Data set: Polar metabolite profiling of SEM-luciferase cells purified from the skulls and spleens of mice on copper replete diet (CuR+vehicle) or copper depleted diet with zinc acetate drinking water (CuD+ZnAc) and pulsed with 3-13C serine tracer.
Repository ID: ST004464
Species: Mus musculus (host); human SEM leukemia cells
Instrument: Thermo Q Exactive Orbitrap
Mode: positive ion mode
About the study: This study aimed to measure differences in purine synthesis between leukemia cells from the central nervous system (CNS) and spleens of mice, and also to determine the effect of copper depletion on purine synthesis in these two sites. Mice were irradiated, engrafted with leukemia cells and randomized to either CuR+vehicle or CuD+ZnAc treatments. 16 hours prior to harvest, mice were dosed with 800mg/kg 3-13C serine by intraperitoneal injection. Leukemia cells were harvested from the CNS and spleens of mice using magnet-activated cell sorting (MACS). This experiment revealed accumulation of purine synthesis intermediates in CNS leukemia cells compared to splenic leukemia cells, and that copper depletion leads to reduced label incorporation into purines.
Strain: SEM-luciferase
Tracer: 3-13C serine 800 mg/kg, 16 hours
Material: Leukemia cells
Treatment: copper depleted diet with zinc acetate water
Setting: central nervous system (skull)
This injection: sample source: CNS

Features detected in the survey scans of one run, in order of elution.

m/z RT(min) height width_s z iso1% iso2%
166.097 4.85 3.0e5 7 - - -
95.060 4.85 2.6e5 11 - - -
134.031 4.85 2.4e5 26 - - -
99.055 4.85 2.2e5 13 - - -
261.123 4.85 2.0e5 10 - - -
333.286 4.85 1.9e5 16 - - -
380.318 4.85 1.9e5 47 - - -
86.060 4.85 1.8e5 17 - - -
133.079 4.85 1.7e5 44 - - -
210.194 4.85 1.6e5 22 - - -
104.107 4.85 1.6e5 8 - - -
119.092 4.87 9.0e5 25 - - -
150.051 4.87 7.3e5 8 - - -
119.093 4.87 4.6e5 7 - - -
136.039 4.87 2.6e5 47 - - -
831.429 4.87 2.1e5 9 - - -
206.093 4.87 1.6e5 8 - - -
362.141 4.87 1.5e5 20 - - -
190.076 4.87 1.4e5 10 - - -
118.110 4.87 1.4e5 9 - - -
150.026 4.88 2.8e5 10 - - -
118.120 4.90 1.3e6 10 - - -
815.434 4.90 2.9e5 31 - - -
105.036 4.90 1.9e5 19 - - -
180.101 4.90 1.7e5 9 - - -
156.065 4.90 1.6e5 63 - - -
810.529 4.90 1.3e5 11 - - -
158.067 4.92 6.6e5 22 - - -
354.971 4.92 4.3e5 117 - - -
577.968 4.92 3.8e5 9 - - -
838.601 4.92 2.4e5 7 - - -
188.061 4.92 2.1e5 8 - - -
221.118 4.92 1.8e5 32 - - -
228.228 4.92 1.7e5 77 - - -
98.096 4.92 1.6e5 8 - - -
275.061 4.92 1.6e5 9 - - -
72.050 4.92 1.3e5 46 - - -
159.091 4.94 1.0e6 22 - - -
144.080 4.94 9.2e5 22 - - -
132.080 4.94 4.4e5 18 - - -
545.997 4.94 2.3e5 10 - - -
368.406 4.94 2.2e5 44 - - -
601.034 4.94 2.1e5 7 - - -
280.153 4.94 2.0e5 37 - - -
796.509 4.94 1.9e5 15 - - -
117.057 4.94 1.9e5 15 - - -
175.147 4.94 1.8e5 30 - - -
174.127 4.94 1.6e5 77 - - -
709.458 4.94 1.6e5 45 - - -
89.997 4.94 1.6e5 17 - - -
708.480 4.94 1.5e5 36 - - -
420.296 4.94 1.5e5 30 - - -
299.150 4.94 1.4e5 23 - - -
105.000 4.94 1.4e5 9 - - -
324.276 4.94 1.4e5 25 - - -
246.063 4.94 1.3e5 8 - - -
438.081 4.94 1.1e5 8 - - -
844.407 4.96 7.6e5 65 - - -
170.059 4.96 4.3e5 20 - - -
106.048 4.96 3.0e5 17 - - -
87.026 4.96 2.8e5 23 - - -
772.589 4.96 2.2e5 11 - - -
215.136 4.96 2.1e5 91 - - -
140.044 4.96 2.0e5 15 - - -
846.413 4.96 1.9e5 7 - - -
245.188 4.96 1.6e5 53 - - -
747.575 4.96 1.5e5 28 - - -
173.091 4.96 1.5e5 11 - - -
152.070 4.96 1.4e5 63 - - -
160.075 4.96 1.4e5 8 - - -
250.068 4.96 1.4e5 9 - - -
384.291 4.96 1.4e5 10 - - -
118.066 4.98 7.5e5 8 - - -
547.975 4.98 2.3e5 43 - - -
247.082 4.98 2.3e5 45 - - -
267.076 4.98 2.2e5 87 - - -
143.072 4.98 2.2e5 19 - - -
166.107 4.98 2.1e5 17 - - -
205.105 4.98 1.8e5 14 - - -
310.099 4.98 1.7e5 16 - - -
273.246 4.98 1.6e5 47 - - -
189.067 4.98 1.3e5 18 - - -
150.051 5.00 9.2e5 10 - - -
109.063 5.00 6.2e5 21 - - -
155.068 5.00 5.9e5 16 - - -
812.473 5.00 2.0e5 22 - - -
119.092 5.00 1.9e5 11 - - -
206.093 5.00 1.9e5 11 - - -
735.539 5.00 1.6e5 11 - - -
432.255 5.00 1.6e5 49 - - -
215.128 5.00 1.4e5 13 - - -
87.398 5.00 1.1e5 14 - - -
217.115 5.00 1.1e5 7 - - -
535.344 5.00 1.1e5 9 - - -
150.063 5.02 7.3e5 19 - - -
237.191 5.02 5.5e5 85 - - -
858.402 5.02 2.9e5 31 1 72 82
150.008 5.02 2.4e5 22 - - -
366.281 5.02 1.8e5 39 - - -
200.183 5.02 1.5e5 70 - - -
